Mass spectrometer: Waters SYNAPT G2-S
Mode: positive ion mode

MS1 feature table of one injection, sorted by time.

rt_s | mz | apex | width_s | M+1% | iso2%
259 | 804.706 | 2.3e2 | 17 | - | -
259 | 927.258 | 1.9e2 | 39 | - | -
261 | 570.638 | 3.1e2 | 28 | - | -
261 | 796.798 | 2.5e2 | 20 | - | -
261 | 259.291 | 2.2e2 | 24 | - | -
261 | 270.322 | 1.7e2 | 20 | - | -
263 | 614.217 | 2.6e2 | 13 | - | -
263 | 174.149 | 2.1e2 | 18 | - | -
263 | 696.700 | 1.5e2 | 20 | - | -
265 | 270.111 | 2.4e2 | 26 | - | -
265 | 211.147 | 2.0e2 | 30 | - | -
267 | 150.110 | 2.7e2 | 15 | - | -
270 | 817.708 | 2.6e2 | 30 | - | -
270 | 853.232 | 2.5e2 | 20 | - | -
272 | 297.056 | 2.7e2 | 17 | - | -
272 | 668.660 | 1.6e2 | 19 | - | -
274 | 169.100 | 3.1e2 | 22 | - | -
274 | 177.115 | 2.7e2 | 15 | - | -
274 | 422.495 | 2.7e2 | 57 | - | -
274 | 733.591 | 1.4e2 | 20 | - | -
276 | 844.748 | 3.0e2 | 22 | - | -
278 | 371.117 | 2.3e2 | 20 | - | -
278 | 871.779 | 2.3e2 | 17 | - | -
278 | 539.198 | 1.9e2 | 22 | - | -
281 | 153.114 | 3.1e2 | 18 | - | -
281 | 139.122 | 2.6e2 | 22 | - | -
281 | 371.245 | 2.2e2 | 16 | - | -
283 | 282.060 | 3.2e2 | 73 | - | -
283 | 170.098 | 2.7e2 | 34 | - | -
283 | 358.385 | 2.5e2 | 38 | - | -
283 | 786.310 | 2.2e2 | 13 | - | -
285 | 228.236 | 2.8e2 | 34 | - | -
285 | 259.263 | 2.5e2 | 26 | - | -
285 | 207.035 | 2.3e2 | 36 | - | -
285 | 306.268 | 2.1e2 | 22 | - | -
285 | 927.261 | 1.9e2 | 19 | - | -
287 | 191.148 | 2.8e2 | 19 | - | -
287 | 169.097 | 2.7e2 | 30 | - | -
287 | 485.332 | 1.7e2 | 32 | - | -
289 | 614.224 | 2.6e2 | 38 | - | -
289 | 847.770 | 2.4e2 | 26 | - | -
289 | 105.031 | 2.3e2 | 26 | - | -
289 | 150.101 | 2.1e2 | 11 | - | -
289 | 253.152 | 1.6e2 | 15 | - | -
294 | 901.830 | 2.8e2 | 78 | - | -
294 | 874.812 | 2.6e2 | 26 | - | -
294 | 91.050 | 2.4e2 | 16 | - | -
296 | 801.690 | 1.8e2 | 21 | - | -
298 | 402.430 | 2.2e2 | 19 | - | -
300 | 89.056 | 3.3e2 | 19 | - | -
300 | 738.288 | 3.1e2 | 26 | - | -
300 | 790.702 | 2.6e2 | 21 | - | -
300 | 327.395 | 2.4e2 | 11 | - | -
302 | 779.210 | 2.9e2 | 38 | - | -
302 | 855.753 | 2.0e2 | 28 | - | -
302 | 166.109 | 1.9e2 | 18 | - | -
304 | 1059.372 | 3.1e2 | 19 | - | -
304 | 854.237 | 2.1e2 | 17 | - | -
304 | 312.374 | 2.1e2 | 26 | - | -
308 | 816.712 | 2.3e2 | 22 | - | -
308 | 289.265 | 1.6e2 | 20 | - | -
309 | 1021.384 | 2.6e2 | 13 | - | -
309 | 228.238 | 2.3e2 | 16 | - | -
311 | 837.304 | 3.3e2 | 62 | - | -
311 | 309.199 | 1.8e2 | 20 | - | -
313 | 479.306 | 2.9e2 | 19 | - | -
313 | 733.194 | 2.8e2 | 16 | - | -
313 | 1130.427 | 2.6e2 | 22 | - | -
313 | 259.262 | 2.5e2 | 15 | - | -
313 | 371.243 | 2.4e2 | 16 | - | -
313 | 897.807 | 2.0e2 | 18 | - | -
315 | 874.796 | 2.7e2 | 69 | - | -
315 | 338.358 | 2.5e2 | 13 | - | -
315 | 927.261 | 2.2e2 | 24 | - | -
317 | 678.524 | 2.1e2 | 26 | - | -
317 | 805.712 | 1.8e2 | 30 | - | -
321 | 327.213 | 3.3e2 | 39 | - | -
321 | 551.668 | 2.8e2 | 15 | - | -
321 | 139.121 | 2.4e2 | 16 | - | -
321 | 761.654 | 2.3e2 | 22 | - | -
321 | 321.142 | 2.3e2 | 24 | - | -
321 | 870.770 | 2.0e2 | 15 | - | -
321 | 144.927 | 1.9e2 | 22 | - | -
323 | 766.325 | 2.8e2 | 13 | - | -
323 | 200.241 | 2.5e2 | 11 | - | -
325 | 178.877 | 2.5e2 | 17 | - | -
327 | 399.268 | 3.1e2 | 41 | - | -
327 | 689.252 | 2.3e2 | 18 | - | -
329 | 312.338 | 1.8e2 | 13 | - | -
332 | 614.221 | 3.0e2 | 73 | - | -
332 | 853.234 | 2.6e2 | 28 | - | -
332 | 239.157 | 2.6e2 | 22 | - | -
334 | 551.663 | 3.0e2 | 30 | - | -
334 | 364.338 | 2.4e2 | 22 | - | -
334 | 283.056 | 1.6e2 | 11 | - | -
336 | 872.782 | 2.6e2 | 19 | - | -
336 | 259.289 | 2.3e2 | 13 | - | -
336 | 634.490 | 2.3e2 | 17 | - | -
336 | 874.427 | 2.3e2 | 21 | - | -
336 | 721.562 | 2.2e2 | 24 | - | -
